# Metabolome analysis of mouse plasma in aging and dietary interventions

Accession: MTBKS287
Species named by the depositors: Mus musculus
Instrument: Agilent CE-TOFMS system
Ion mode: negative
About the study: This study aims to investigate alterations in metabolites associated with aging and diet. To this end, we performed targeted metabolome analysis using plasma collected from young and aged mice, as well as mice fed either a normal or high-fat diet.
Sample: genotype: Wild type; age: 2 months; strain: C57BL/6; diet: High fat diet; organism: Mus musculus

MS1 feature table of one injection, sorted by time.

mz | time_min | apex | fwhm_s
60.872 | 25.81 | 2.8e3 | 7
92.402 | 25.81 | 2.6e3 | 6
61.901 | 25.81 | 1.4e3 | 8
59.873 | 25.82 | 8.6e3 | 6
58.891 | 25.84 | 4.2e3 | 5
60.686 | 25.86 | 3.4e3 | 6
94.991 | 25.86 | 1.7e3 | 7
61.869 | 25.86 | 1.3e3 | 5
61.117 | 25.87 | 2.7e3 | 10
118.173 | 25.89 | 1.9e3 | 4
150.048 | 25.90 | 1.5e3 | 14
60.817 | 25.91 | 2.8e3 | 5
61.454 | 25.91 | 1.8e3 | 7
121.701 | 25.91 | 1.5e3 | 3
60.441 | 25.92 | 4.4e3 | 7
61.167 | 25.93 | 2.4e3 | 6
61.700 | 25.93 | 1.6e3 | 6
121.842 | 25.93 | 1.4e3 | 5
118.432 | 25.95 | 1.9e3 | 5
58.517 | 25.96 | 2.9e3 | 5
118.856 | 25.96 | 1.5e3 | 5
92.620 | 25.97 | 1.6e3 | 5
59.918 | 25.98 | 7.9e3 | 5
120.606 | 25.98 | 3.4e3 | 8
120.791 | 25.98 | 2.7e3 | 4
121.354 | 25.98 | 2.0e3 | 7
120.517 | 25.99 | 3.7e3 | 5
120.766 | 25.99 | 2.8e3 | 9
106.025 | 25.99 | 1.7e3 | 17
89.026 | 25.99 | 1.4e3 | 52
61.764 | 26.00 | 1.5e3 | 6
92.162 | 26.01 | 5.8e3 | 5
60.627 | 26.01 | 3.6e3 | 3
61.477 | 26.01 | 1.8e3 | 3
61.500 | 26.01 | 1.7e3 | 5
118.894 | 26.01 | 1.6e3 | 4
121.611 | 26.03 | 1.6e3 | 6
60.166 | 26.05 | 6.8e3 | 7
121.175 | 26.05 | 2.4e3 | 7
123.990 | 26.05 | 1.6e3 | 7
91.036 | 26.06 | 1.5e3 | 5
121.907 | 26.06 | 1.3e3 | 5
60.536 | 26.07 | 3.8e3 | 4
118.603 | 26.07 | 1.7e3 | 7
120.997 | 26.08 | 2.4e3 | 7
118.261 | 26.08 | 1.9e3 | 3
118.514 | 26.08 | 1.9e3 | 6
66.001 | 26.08 | 1.4e3 | 7
61.262 | 26.09 | 2.3e3 | 10
194.988 | 26.09 | 2.1e3 | 8
120.172 | 26.10 | 7.1e3 | 10
61.093 | 26.10 | 3.2e3 | 7
61.167 | 26.10 | 2.5e3 | 6
72.994 | 26.11 | 1.4e3 | 59
121.188 | 26.12 | 2.5e3 | 8
118.742 | 26.13 | 1.6e3 | 7
60.876 | 26.15 | 2.7e3 | 6
118.058 | 26.15 | 1.9e3 | 5
61.499 | 26.15 | 1.7e3 | 5
121.586 | 26.15 | 1.7e3 | 9
61.586 | 26.16 | 1.6e3 | 4
60.166 | 26.17 | 6.9e3 | 6
106.021 | 26.17 | 1.7e3 | 34
61.194 | 26.18 | 2.4e3 | 5
77.023 | 26.18 | 2.1e3 | 14
120.587 | 26.19 | 3.4e3 | 5
61.089 | 26.19 | 3.0e3 | 5
120.778 | 26.19 | 2.9e3 | 3
62.089 | 26.19 | 1.4e3 | 9
60.545 | 26.20 | 3.8e3 | 9
92.190 | 26.21 | 4.7e3 | 4
120.631 | 26.21 | 3.5e3 | 8
194.983 | 26.21 | 2.5e3 | 30
121.726 | 26.21 | 1.4e3 | 5
121.945 | 26.21 | 1.4e3 | 4
61.773 | 26.21 | 1.4e3 | 5
119.974 | 26.23 | 6.3e3 | 6
58.900 | 26.23 | 4.2e3 | 7
91.038 | 26.23 | 2.3e3 | 7
61.253 | 26.23 | 2.2e3 | 5
123.989 | 26.23 | 1.7e3 | 14
58.784 | 26.25 | 4.2e3 | 4
58.816 | 26.25 | 4.2e3 | 7
58.847 | 26.25 | 4.1e3 | 4
92.335 | 26.25 | 3.0e3 | 6
118.488 | 26.26 | 1.8e3 | 5
92.291 | 26.28 | 3.4e3 | 5
73.030 | 26.28 | 1.3e3 | 33
120.172 | 26.29 | 7.2e3 | 9
118.825 | 26.29 | 1.7e3 | 4
344.976 | 26.29 | 1.5e3 | 26
152.058 | 26.29 | 1.4e3 | 66
65.996 | 26.29 | 1.4e3 | 11
60.663 | 26.30 | 3.3e3 | 7
60.826 | 26.30 | 2.9e3 | 4
60.572 | 26.31 | 3.6e3 | 7
106.025 | 26.32 | 1.8e3 | 15
61.290 | 26.33 | 2.1e3 | 5
118.653 | 26.33 | 1.8e3 | 8
89.024 | 26.35 | 1.4e3 | 10
